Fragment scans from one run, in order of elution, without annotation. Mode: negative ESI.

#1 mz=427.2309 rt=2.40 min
(122.975 100.00) / (199.164 28.91) / (59.015 6.62) / (135.030 6.62) / (152.997 6.62) / (185.085 6.62) / (61.992 3.31) / (79.962 3.31) / (94.978 3.31) / (137.994 3.31)

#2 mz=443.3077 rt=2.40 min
(399.260 100.00) / (59.010 50.00) / (130.084 50.00) / (199.170 50.00) / (341.116 50.00) / (383.255 50.00) / (61.990 25.00) / (79.960 25.00) / (80.962 25.00) / (94.979 25.00)

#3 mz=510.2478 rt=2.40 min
(122.979 100.00) / (282.248 56.74) / (281.246 44.12) / (61.989 17.65) / (79.956 17.65) / (137.984 17.65) / (139.987 17.65) / (78.961 8.83) / (94.989 8.83) / (152.999 8.83)

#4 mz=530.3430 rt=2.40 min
(61.987 100.00) / (510.293 35.11) / (59.015 23.40) / (122.978 23.40) / (137.984 23.40) / (302.219 23.40) / (468.337 23.40) / (119.979 11.70) / (124.005 11.70) / (129.025 11.70)

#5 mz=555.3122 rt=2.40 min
(61.988 100.00) / (122.972 100.00) / (479.275 100.00) / (519.262 100.00) / (79.957 50.00) / (80.963 50.00) / (171.009 50.00) / (196.031 50.00) / (301.081 50.00) / (495.044 50.00)

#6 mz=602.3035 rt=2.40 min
(457.242 100.00) / (152.999 60.30) / (584.263 60.30) / (122.981 40.19) / (303.221 40.19) / (499.249 40.19) / (585.211 40.19) / (61.992 20.09) / (78.915 20.09) / (121.996 20.09)

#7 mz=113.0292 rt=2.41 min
(95.955 100.00) / (79.959 21.95) / (42.000 13.17) / (41.006 8.78) / (45.002 8.78) / (69.000 8.78) / (50.005 4.39) / (55.025 4.39) / (85.025 4.39) / (43.022 3.76)

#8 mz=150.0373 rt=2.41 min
(42.000 100.00) / (107.026 7.84) / (52.019 5.22) / (79.956 5.22)

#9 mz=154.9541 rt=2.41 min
(59.015 100.00) / (76.970 10.57)

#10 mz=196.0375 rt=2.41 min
(79.957 100.00) / (80.962 70.17) / (136.008 16.54) / (59.013 12.40) / (137.987 12.40) / (153.004 8.27) / (94.982 4.14) / (106.976 4.14) / (120.979 4.14) / (41.998 3.54)

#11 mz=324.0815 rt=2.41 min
(79.956 100.00) / (251.042 100.00) / (280.071 100.00) / (106.981 60.01) / (122.975 60.01) / (137.987 60.01) / (61.990 39.99) / (140.983 39.99) / (307.041 39.99) / (80.964 20.00)

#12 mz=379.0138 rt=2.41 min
(122.976 100.00) / (59.011 28.20) / (79.957 28.20) / (94.983 28.20) / (143.076 28.20) / (165.024 28.20) / (196.025 28.20) / (245.009 28.20) / (283.267 28.20) / (60.994 14.10)

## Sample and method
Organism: Haliotis discus hannai
Acquired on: ABI Sciex 5600 TripleTOF
Treatment: 31 °C acute heat for 3 hours
Acclimation: 30 °C for 62 days
Material: hepatopancreas
Method: negative ion mode, HILIC
This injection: heat exposure: group H exposure to 31°C for 3hours; chromatography: HILIC; Acquity UPLC BEH Amide (100 x 2.1mm, 1.7µm)
Dataset: Metabolomics Adaptation of Juvenile Pacific Abalone Haliotis discus hannai to Heat Stress
Accession: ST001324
